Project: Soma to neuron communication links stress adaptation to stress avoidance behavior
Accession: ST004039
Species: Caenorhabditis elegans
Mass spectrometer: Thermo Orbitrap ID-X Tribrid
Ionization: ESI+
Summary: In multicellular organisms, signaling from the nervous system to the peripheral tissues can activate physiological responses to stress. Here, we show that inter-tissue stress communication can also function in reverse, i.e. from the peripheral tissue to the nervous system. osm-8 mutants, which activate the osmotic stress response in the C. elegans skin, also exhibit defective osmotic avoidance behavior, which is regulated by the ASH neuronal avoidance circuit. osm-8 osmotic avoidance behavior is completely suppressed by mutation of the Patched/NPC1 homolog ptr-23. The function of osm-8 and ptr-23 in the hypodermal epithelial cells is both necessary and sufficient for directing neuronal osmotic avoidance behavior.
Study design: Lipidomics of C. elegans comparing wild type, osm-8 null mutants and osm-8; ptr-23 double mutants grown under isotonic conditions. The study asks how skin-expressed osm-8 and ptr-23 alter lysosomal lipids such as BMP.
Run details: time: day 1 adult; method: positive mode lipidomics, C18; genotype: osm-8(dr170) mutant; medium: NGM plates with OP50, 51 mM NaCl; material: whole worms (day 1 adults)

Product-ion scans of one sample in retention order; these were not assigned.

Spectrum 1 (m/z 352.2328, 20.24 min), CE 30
<mass>141.2401 88.1124 66.2318 221.5131 91.2439 59.0669 54.8803 67.9398</mass>
<i>100 99 95 94 85 80 79 79</i>

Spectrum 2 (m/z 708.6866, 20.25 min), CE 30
<mass>551.3310 495.2685 88.1117 607.3929 554.4026</mass>
<i>100 61 33 32 26</i>

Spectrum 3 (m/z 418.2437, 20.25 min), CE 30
<mass>88.1118 102.1275 74.0965 247.9166</mass>
<i>100 36 21 18</i>

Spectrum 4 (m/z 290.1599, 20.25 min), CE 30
<mass>169.0867 205.9881 148.8138</mass>
<i>100 54 43</i>

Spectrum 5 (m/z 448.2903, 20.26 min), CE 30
<mass>88.1119 102.1282 101.9255 265.2137</mass>
<i>100 11 10 9</i>

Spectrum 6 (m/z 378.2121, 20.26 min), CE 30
<mass>88.1119 69.2531 84.4338 158.6508 60.7901 62.2816 69.0215</mass>
<i>100 62 59 56 54 52 49</i>

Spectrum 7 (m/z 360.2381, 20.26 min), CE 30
<mass>88.1118 130.7529 124.0285 81.0906 67.7058</mass>
<i>100 18 18 17 16</i>

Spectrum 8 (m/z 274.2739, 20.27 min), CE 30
<mass>274.2740 118.0709 89.0181 237.9950</mass>
<i>100 13 13 10</i>

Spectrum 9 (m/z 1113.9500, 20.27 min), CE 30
<mass>605.5521 118.1222 599.7678 516.3428</mass>
<i>100 58 49 49</i>

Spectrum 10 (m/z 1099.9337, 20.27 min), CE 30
<mass>605.5479 590.5519 298.3103 789.9436 882.4813 430.9778</mass>
<i>100 50 38 37 37 34</i>

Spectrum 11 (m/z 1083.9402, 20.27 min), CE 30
<mass>589.5649 310.3117 443.3674 307.6932 500.6033</mass>
<i>100 53 29 23 22</i>

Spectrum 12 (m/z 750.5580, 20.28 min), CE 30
<mass>88.1119</mass>
<i>100</i>

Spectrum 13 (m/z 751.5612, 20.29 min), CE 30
<mass>88.1119 89.1152 102.1276</mass>
<i>100 8 3</i>

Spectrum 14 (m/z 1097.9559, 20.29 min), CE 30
<mass>589.5601 310.3106 1029.1237 926.6056</mass>
<i>100 74 62 52</i>

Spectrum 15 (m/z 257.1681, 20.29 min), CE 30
<mass>257.1677 111.0796 233.8759</mass>
<i>100 13 11</i>

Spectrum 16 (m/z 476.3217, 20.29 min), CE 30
<mass>88.1118 102.1277 398.0265 327.4068</mass>
<i>100 55 20 19</i>

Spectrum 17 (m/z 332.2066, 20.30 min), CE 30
<mass>88.1120 111.9783 274.2143</mass>
<i>100 39 35</i>

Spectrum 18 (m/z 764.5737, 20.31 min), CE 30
<mass>102.1275</mass>
<i>100</i>

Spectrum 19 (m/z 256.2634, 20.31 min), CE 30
<mass>256.2638 194.0094 216.9887</mass>
<i>100 12 8</i>

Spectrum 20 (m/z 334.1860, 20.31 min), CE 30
<mass>97.0648 101.0594 113.0595 192.0912</mass>
<i>100 99 85 82</i>

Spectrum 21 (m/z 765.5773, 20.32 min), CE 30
<mass>102.1275 103.1313 88.1122 507.4419</mass>
<i>100 9 6 4</i>

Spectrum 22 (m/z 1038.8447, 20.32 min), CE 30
<mass>631.5656 310.3095 617.5518 109.1010 632.5679 135.1172 435.4586 342.7091 111.1258</mass>
<i>100 32 13 12 9 7 6 5 5</i>

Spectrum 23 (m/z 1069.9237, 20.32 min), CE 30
<mass>310.3116 315.3214 162.9933 265.2621 589.5688</mass>
<i>100 87 87 85 83</i>

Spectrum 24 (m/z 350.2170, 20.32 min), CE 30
<mass>325.6945 257.4379 78.6791 116.2646 62.4183 126.6190 123.9781</mass>
<i>100 97 88 86 83 79 74</i>

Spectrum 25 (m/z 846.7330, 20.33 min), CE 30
<mass>502.8808 220.5175 647.4130 704.2947</mass>
<i>100 93 82 82</i>

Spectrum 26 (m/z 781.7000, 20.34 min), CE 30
<mass>95.0856 522.4565 118.1222 109.1008 83.0855 495.4338 552.4970 523.4655 537.4832 494.4315 536.4703 551.4926 571.7899 225.1114 261.8090 523.3766 467.2607</mass>
<i>100 86 82 77 72 70 56 54 54 52 52 52 51 49 45 44 42</i>

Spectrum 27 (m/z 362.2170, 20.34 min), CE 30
<mass>88.1121 309.3883 93.0095 169.5932 56.5351 51.4249</mass>
<i>100 39 38 38 33 31</i>

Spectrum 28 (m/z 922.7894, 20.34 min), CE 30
<mass>601.5199 600.5055 138.9238 138.1760 545.3988 104.9380</mass>
<i>100 90 88 87 75 71</i>

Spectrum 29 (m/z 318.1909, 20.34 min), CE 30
<mass>97.0645 65.5222 302.5353 143.2670 234.1541 235.6976</mass>
<i>100 78 78 70 68 66</i>

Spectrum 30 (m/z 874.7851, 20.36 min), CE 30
<mass>317.2568</mass>
<i>100</i>

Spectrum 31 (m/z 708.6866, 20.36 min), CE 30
<mass>495.2583 607.3906 551.3306 88.1121 608.3904 545.6390 161.8358 439.9973 108.0755</mass>
<i>100 91 79 68 61 50 49 47 43</i>

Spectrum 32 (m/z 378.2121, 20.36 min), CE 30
<mass>88.1117 343.1556 74.0961 228.2310 265.8210 71.0497</mass>
<i>100 41 39 38 38 33</i>

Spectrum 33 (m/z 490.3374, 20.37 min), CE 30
<mass>88.1118 102.1278 115.6060 86.3683 70.4666 92.4775 53.3960</mass>
<i>100 22 15 12 12 11 11</i>

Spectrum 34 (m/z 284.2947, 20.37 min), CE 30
<mass>284.2936 147.8209 66.7631 179.3988 74.0119 57.5764</mass>
<i>100 15 14 14 13 12</i>

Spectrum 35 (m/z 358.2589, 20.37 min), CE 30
<mass>88.1120 102.1276 134.4550 123.5577 153.2430 57.8121 145.6660</mass>
<i>100 34 21 20 19 17 17</i>

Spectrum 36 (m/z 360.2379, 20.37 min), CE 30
<mass>88.1118 71.1781 55.9742</mass>
<i>100 15 14</i>

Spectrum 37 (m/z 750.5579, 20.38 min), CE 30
<mass>88.1119</mass>
<i>100</i>

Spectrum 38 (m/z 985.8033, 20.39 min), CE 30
<mass>310.3110 578.5552 577.5556 311.3128 296.2952 592.5786 591.5671 312.9629</mass>
<i>100 94 54 37 28 21 13 13</i>

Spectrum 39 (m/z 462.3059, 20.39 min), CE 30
<mass>88.1118 102.1276 64.1110 54.5159 158.3567 230.2630 183.3097 85.2369 72.8605</mass>
<i>100 59 14 14 14 13 12 11 11</i>

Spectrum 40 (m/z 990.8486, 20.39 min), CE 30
<mass>156.7104 184.0726 119.9523</mass>
<i>100 94 88</i>

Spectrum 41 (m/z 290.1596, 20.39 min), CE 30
<mass>187.9774 205.9889 169.0867 101.0590 187.8933 201.1989 90.9844</mass>
<i>100 100 83 50 36 35 34</i>

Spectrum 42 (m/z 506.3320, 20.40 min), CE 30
<mass>88.1118 63.8884 207.4816 66.7152 67.8592 355.4666 56.2013</mass>
<i>100 13 11 11 10 10 10</i>

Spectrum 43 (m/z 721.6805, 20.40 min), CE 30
<mass>88.1115 77.9805 125.5821 120.3751 82.2711</mass>
<i>100 73 68 65 57</i>

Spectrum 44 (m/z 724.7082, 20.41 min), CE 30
<mass>252.8071 606.2206 511.1643 88.9555</mass>
<i>100 80 78 72</i>

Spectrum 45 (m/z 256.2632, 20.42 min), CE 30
<mass>256.2629 194.0093 226.0338 247.2808</mass>
<i>100 21 9 7</i>

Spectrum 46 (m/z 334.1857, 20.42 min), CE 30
<mass>101.0596 53.1032 84.3012 93.1908 63.5048</mass>
<i>100 84 75 67 59</i>

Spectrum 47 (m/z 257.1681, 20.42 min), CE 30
<mass>257.1683 60.7271 55.4335</mass>
<i>100 8 8</i>

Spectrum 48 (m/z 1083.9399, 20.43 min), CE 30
<mass>310.3099 307.2990 589.5555 658.5565 121.1010 297.1404 124.9212</mass>
<i>100 47 38 18 16 10 9</i>

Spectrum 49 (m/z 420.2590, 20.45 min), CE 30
<mass>88.1120 102.1278 53.7581</mass>
<i>100 35 23</i>

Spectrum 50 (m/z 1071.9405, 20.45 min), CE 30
<mass>577.5530 310.3098 319.8089 578.2198 137.8686</mass>
<i>100 79 56 56 51</i>

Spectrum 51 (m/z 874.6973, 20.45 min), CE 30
<mass>874.6987 606.4553 605.4553 872.0985 156.0458 202.9868 759.0588 815.3256</mass>
<i>100 8 7 5 5 4 4 4</i>
